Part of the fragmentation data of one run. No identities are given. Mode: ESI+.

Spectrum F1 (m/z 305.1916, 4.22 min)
120.0808 (23), 121.0880 (14), 162.0910 (7), 180.1019 (100), 181.1053 (9)

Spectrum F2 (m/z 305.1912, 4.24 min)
120.0805 (20), 121.0878 (18), 162.0917 (8), 180.1022 (100), 181.1043 (11)

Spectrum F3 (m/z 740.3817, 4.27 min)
102.0526 (21), 129.0653 (30), 136.0744 (24), 258.1079 (100), 259.1119 (17), 393.1788 (26), 421.1701 (32), 574.2701 (20), 593.3287 (20), 680.3597 (19)

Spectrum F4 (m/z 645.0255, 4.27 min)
120.0809 (29), 166.0875 (47), 180.1013 (34), 263.1367 (87), 270.1811 (100), 302.1479 (31), 355.2670 (38), 603.0284 (29), 622.3011 (52), 643.3183 (35)

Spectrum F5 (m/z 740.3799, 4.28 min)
102.0545 (24), 129.0652 (41), 136.0755 (24), 230.1147 (14), 258.1078 (100), 393.1784 (28), 421.1707 (29), 446.2605 (12), 478.1904 (21), 680.3657 (17)

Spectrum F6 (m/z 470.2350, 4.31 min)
84.0813 (7), 97.9923 (6), 180.0352 (5), 180.1017 (5), 205.1545 (5), 274.9353 (5), 327.1337 (5), 343.1646 (22), 345.1445 (100), 346.1527 (15)

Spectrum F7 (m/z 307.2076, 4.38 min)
105.0700 (13), 108.0793 (6), 122.0963 (100), 156.9904 (5), 164.1067 (8), 180.1004 (10), 182.1189 (38), 183.1244 (7), 207.0322 (6), 247.1766 (8)

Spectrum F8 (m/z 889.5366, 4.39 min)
302.1511 (100), 326.2460 (23), 327.2467 (14), 425.3133 (30), 465.2108 (25), 466.2168 (14), 475.2925 (33), 489.3069 (16), 588.3771 (66), 589.3849 (14)

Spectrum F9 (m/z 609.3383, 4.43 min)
120.0809 (8), 124.0753 (10), 136.0761 (6), 180.1019 (100), 181.1048 (12), 182.0833 (10), 287.1391 (5), 303.1704 (56), 304.1731 (17), 484.2426 (14)

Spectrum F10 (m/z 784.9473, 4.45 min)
227.1755 (86), 326.2474 (100), 327.2455 (38), 425.3126 (86), 426.3157 (22), 489.3091 (29), 560.3798 (28), 572.7826 (31), 588.3746 (74), 784.9404 (81)

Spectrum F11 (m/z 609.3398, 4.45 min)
124.0752 (6), 164.0699 (5), 180.1021 (100), 181.1048 (11), 182.0847 (6), 287.1406 (7), 303.1707 (69), 304.1708 (17), 317.1475 (5), 484.2407 (13)

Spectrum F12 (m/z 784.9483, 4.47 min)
199.1805 (23), 227.1746 (80), 326.2434 (100), 397.3185 (21), 425.3133 (77), 489.3084 (22), 572.7797 (28), 573.2824 (29), 588.3758 (61), 589.3810 (20)

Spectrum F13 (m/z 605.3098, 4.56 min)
124.0772 (11), 164.0718 (8), 166.0786 (6), 180.1016 (100), 182.0825 (8), 249.0803 (6), 303.1705 (68), 317.1437 (6), 375.0915 (6), 484.2481 (20)

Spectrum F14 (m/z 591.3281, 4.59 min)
343.1642 (83), 344.1706 (28), 421.2339 (13), 464.2170 (54), 465.2229 (48), 466.2326 (100), 467.2385 (61), 468.2455 (22), 589.2932 (11), 591.3204 (24)

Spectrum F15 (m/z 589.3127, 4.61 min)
343.1641 (30), 346.1905 (19), 348.2071 (19), 392.1970 (13), 406.2121 (20), 421.2392 (19), 464.2186 (100), 465.2237 (86), 466.2309 (51), 467.2357 (22)

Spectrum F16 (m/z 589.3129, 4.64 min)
343.1638 (20), 346.1914 (13), 348.2065 (25), 392.1959 (15), 406.2135 (18), 421.2374 (24), 464.2191 (100), 465.2236 (84), 466.2307 (52), 467.2375 (14)

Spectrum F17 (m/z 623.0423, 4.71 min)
331.9530 (8), 393.9704 (18), 413.9757 (12), 415.9712 (11), 455.9899 (14), 475.9929 (20), 477.9894 (33), 540.0062 (100), 541.0081 (10), 558.0186 (34)

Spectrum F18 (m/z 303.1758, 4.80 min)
124.0750 (22), 148.0754 (13), 213.1035 (20), 215.1180 (45), 215.1539 (14), 227.1173 (17), 228.1236 (19), 229.1320 (21), 230.1392 (19), 243.1491 (100)

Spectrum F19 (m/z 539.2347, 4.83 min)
162.1122 (100), 163.1148 (10), 293.0961 (7), 350.1026 (6), 379.1670 (10), 479.2083 (8), 480.2044 (7), 481.2009 (15), 537.2443 (5), 537.3367 (6)

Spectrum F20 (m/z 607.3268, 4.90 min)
166.0862 (12), 180.1008 (28), 301.1549 (100), 302.1584 (22), 303.1682 (12), 343.1640 (14), 361.1760 (16), 480.1270 (20), 484.2397 (16), 589.3000 (18)

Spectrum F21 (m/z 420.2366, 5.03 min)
130.0661 (24), 166.0857 (21), 167.0915 (5), 295.1431 (100), 296.1465 (20)

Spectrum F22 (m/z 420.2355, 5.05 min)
106.0664 (5), 130.0655 (31), 164.0681 (7), 166.0860 (41), 167.0879 (6), 180.1018 (12), 222.1177 (6), 280.1237 (6), 295.1436 (100), 296.1452 (23)

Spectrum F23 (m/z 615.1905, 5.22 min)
93.0708 (41), 129.1027 (44), 199.1806 (47), 279.1525 (55), 287.1407 (51), 313.1542 (53), 533.2946 (44), 556.1642 (100), 583.2549 (50), 613.2703 (42)

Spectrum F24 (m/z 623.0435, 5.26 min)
331.9538 (14), 393.9735 (16), 413.9767 (12), 415.9710 (14), 455.9871 (17), 475.9976 (22), 477.9908 (26), 540.0057 (100), 541.0147 (15), 558.0168 (39)

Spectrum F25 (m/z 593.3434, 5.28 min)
124.0758 (9), 180.1019 (100), 181.1046 (12), 303.1704 (52), 304.1737 (11), 343.1650 (16), 344.1717 (14), 468.2480 (11)

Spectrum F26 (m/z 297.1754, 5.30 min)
124.0747 (23), 125.0819 (17), 126.0904 (43), 131.0722 (60), 132.0824 (19), 154.0751 (65), 164.0699 (18), 166.0860 (100), 180.1008 (69), 271.1422 (19)

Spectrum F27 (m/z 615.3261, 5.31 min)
180.1011 (9), 202.0835 (43), 303.1706 (7), 313.1526 (100), 314.1555 (18), 325.1528 (52), 326.1555 (12), 490.2325 (8)

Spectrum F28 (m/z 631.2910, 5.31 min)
329.1204 (44), 330.1232 (19), 347.1293 (96), 348.1366 (17), 365.1382 (100), 366.1413 (37), 452.1895 (19), 506.1934 (32), 508.2126 (52), 509.2155 (25)

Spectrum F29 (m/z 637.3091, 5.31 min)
180.1006 (13), 224.0653 (16), 335.1349 (100), 336.1389 (19), 347.1336 (39), 387.1283 (26), 388.1327 (12), 512.2186 (18), 617.2914 (14), 618.2971 (12)

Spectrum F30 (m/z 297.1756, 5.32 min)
110.0599 (13), 125.0817 (23), 126.0911 (34), 131.0726 (100), 154.0764 (40), 164.0705 (17), 166.0852 (67), 167.0867 (12), 179.0916 (13), 180.1005 (47)

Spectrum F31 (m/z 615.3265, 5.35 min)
146.0574 (6), 180.1019 (12), 202.0840 (52), 203.0878 (5), 313.1524 (100), 314.1553 (14), 315.1670 (12), 325.1518 (43), 326.1566 (9), 490.2329 (6)

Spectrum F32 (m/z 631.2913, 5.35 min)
180.1028 (25), 329.1169 (39), 347.1288 (100), 365.1388 (66), 366.1394 (13), 367.1504 (15), 506.1933 (14), 508.2087 (71), 509.2166 (22), 510.2252 (12)

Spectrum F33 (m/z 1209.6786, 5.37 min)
615.3151 (100), 616.3162 (38), 617.3265 (16), 618.3258 (4)

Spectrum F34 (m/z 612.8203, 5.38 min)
180.1022 (13), 202.0828 (11), 303.1700 (30), 313.1526 (100), 314.1564 (11), 325.1523 (58), 326.1549 (6), 468.2516 (5), 490.2335 (9), 508.2148 (4)

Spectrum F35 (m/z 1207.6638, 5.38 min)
615.3165 (100), 616.3172 (37), 617.3275 (15), 618.3265 (4)

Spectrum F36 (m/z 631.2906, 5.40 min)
180.1007 (22), 329.1187 (44), 347.1279 (95), 349.1438 (16), 365.1393 (100), 366.1393 (21), 367.1522 (29), 454.2047 (22), 508.2108 (70), 510.2244 (17)

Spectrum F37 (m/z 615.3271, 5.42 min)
146.0590 (10), 180.1012 (9), 202.0842 (59), 203.0869 (7), 313.1527 (100), 314.1556 (23), 315.1669 (16), 325.1519 (41), 327.1663 (6), 490.2369 (11)

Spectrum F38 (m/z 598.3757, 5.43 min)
180.1020 (100), 181.1042 (11), 303.1700 (25), 304.1731 (12), 305.1816 (6), 470.2715 (4)

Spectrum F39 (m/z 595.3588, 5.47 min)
180.1019 (100), 181.1032 (17), 301.1504 (6), 303.1696 (30), 304.1748 (7), 468.2494 (7), 470.2581 (6)

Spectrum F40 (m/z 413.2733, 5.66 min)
93.0708 (100), 121.1002 (59), 151.1110 (59), 193.1219 (79)

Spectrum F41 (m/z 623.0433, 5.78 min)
331.9524 (10), 393.9697 (19), 413.9801 (12), 415.9698 (16), 455.9881 (16), 475.9934 (20), 477.9879 (36), 540.0052 (100), 541.0076 (12), 558.0161 (28)

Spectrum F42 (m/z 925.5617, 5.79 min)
307.2256 (12), 437.1947 (100), 438.1979 (37)

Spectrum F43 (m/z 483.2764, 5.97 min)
81.0694 (7), 105.0691 (9), 239.0865 (6), 299.2572 (45), 300.2596 (9), 417.2379 (6), 436.2400 (10), 437.2639 (100), 438.2669 (51), 439.2648 (8)

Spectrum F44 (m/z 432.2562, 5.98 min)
147.1167 (14), 149.1331 (19), 221.1573 (16), 261.1865 (23), 275.2008 (23), 357.2794 (87), 395.2260 (45), 413.2375 (100), 414.2393 (35), 432.2532 (39)

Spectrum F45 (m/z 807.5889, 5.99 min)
357.2801 (7), 415.2825 (100), 416.2849 (25), 433.2933 (14)

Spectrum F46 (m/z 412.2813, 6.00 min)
95.0859 (6), 109.0994 (5), 147.1154 (6), 161.1333 (5), 215.1778 (8), 229.1949 (6), 238.2470 (6), 357.2787 (100), 358.2830 (19), 395.2299 (8)

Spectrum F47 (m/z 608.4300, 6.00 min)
161.1345 (7), 339.2668 (6), 357.2785 (100), 358.2846 (38), 403.7709 (6), 421.2774 (8), 431.2452 (11), 449.2563 (16), 579.2177 (6), 608.4318 (6)

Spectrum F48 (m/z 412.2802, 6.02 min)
175.1460 (10), 189.1623 (9), 215.1805 (10), 238.2529 (30), 247.1724 (11), 249.1845 (9), 256.2599 (20), 339.2676 (14), 357.2787 (100), 358.2811 (30)

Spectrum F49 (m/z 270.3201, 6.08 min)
84.9588 (7), 102.1284 (10), 114.1283 (8), 114.9164 (6), 158.9294 (6), 184.2047 (9), 186.2219 (100), 187.2305 (11)

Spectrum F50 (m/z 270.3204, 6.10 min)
85.1018 (8), 103.1304 (4), 128.0673 (4), 132.9320 (4), 184.2063 (7), 186.2209 (100), 187.2274 (7), 188.2275 (4)

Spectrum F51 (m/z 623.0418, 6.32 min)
331.9556 (9), 393.9720 (20), 413.9821 (13), 415.9759 (13), 455.9876 (17), 475.9947 (14), 477.9887 (35), 540.0052 (100), 541.0114 (8), 558.0176 (33)

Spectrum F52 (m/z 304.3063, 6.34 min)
91.0540 (100), 92.0577 (11), 127.9229 (4), 212.2394 (44)

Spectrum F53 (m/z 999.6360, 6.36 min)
189.1654 (17), 201.1647 (25), 235.1333 (33), 437.3045 (100), 438.3056 (36), 439.3181 (42), 453.3005 (18), 455.3164 (19), 481.2959 (38), 953.6123 (21)

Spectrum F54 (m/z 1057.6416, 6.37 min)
956.6366 (3), 1057.6270 (100)

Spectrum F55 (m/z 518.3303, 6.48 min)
86.0961 (9), 104.1063 (44), 105.1099 (6), 146.9815 (28), 313.2744 (26), 415.2227 (5), 459.2472 (100), 460.2527 (14), 518.3246 (4)

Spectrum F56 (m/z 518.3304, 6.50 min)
86.0956 (8), 104.1065 (55), 146.9814 (26), 313.2740 (36), 415.2203 (4), 459.2471 (100), 460.2500 (31), 515.3073 (5), 518.3278 (9)

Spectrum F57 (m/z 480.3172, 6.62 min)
86.0981 (14), 98.9818 (7), 104.1068 (100), 124.9983 (17), 135.1141 (6), 165.0923 (12), 184.0741 (55), 339.2928 (18), 340.2928 (5), 421.2032 (6)

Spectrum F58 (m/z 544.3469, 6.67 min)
95.0877 (5), 104.1064 (27), 146.9815 (13), 182.9356 (6), 339.2910 (19), 340.1393 (6), 380.4348 (6), 485.2625 (100), 486.2675 (34), 541.3421 (6)

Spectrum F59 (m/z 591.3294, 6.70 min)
180.1017 (38), 181.1050 (11), 299.1404 (17), 300.1425 (6), 301.1549 (100), 302.1606 (18), 303.1698 (41), 304.1780 (6), 588.4033 (19), 589.4122 (17)

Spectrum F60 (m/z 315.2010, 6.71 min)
95.0829 (14), 97.9905 (30), 119.0858 (17), 133.1024 (24), 135.1164 (27), 147.1168 (14), 216.1549 (34), 225.1584 (100), 234.1614 (27), 265.1578 (16)

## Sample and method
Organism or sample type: Homo sapiens
Instrument: maXis
Preparation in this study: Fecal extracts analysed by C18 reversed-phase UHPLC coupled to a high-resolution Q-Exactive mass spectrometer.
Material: feces
Clinical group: Crohn's disease
Title: IBD Severity Part 2 Human Samples
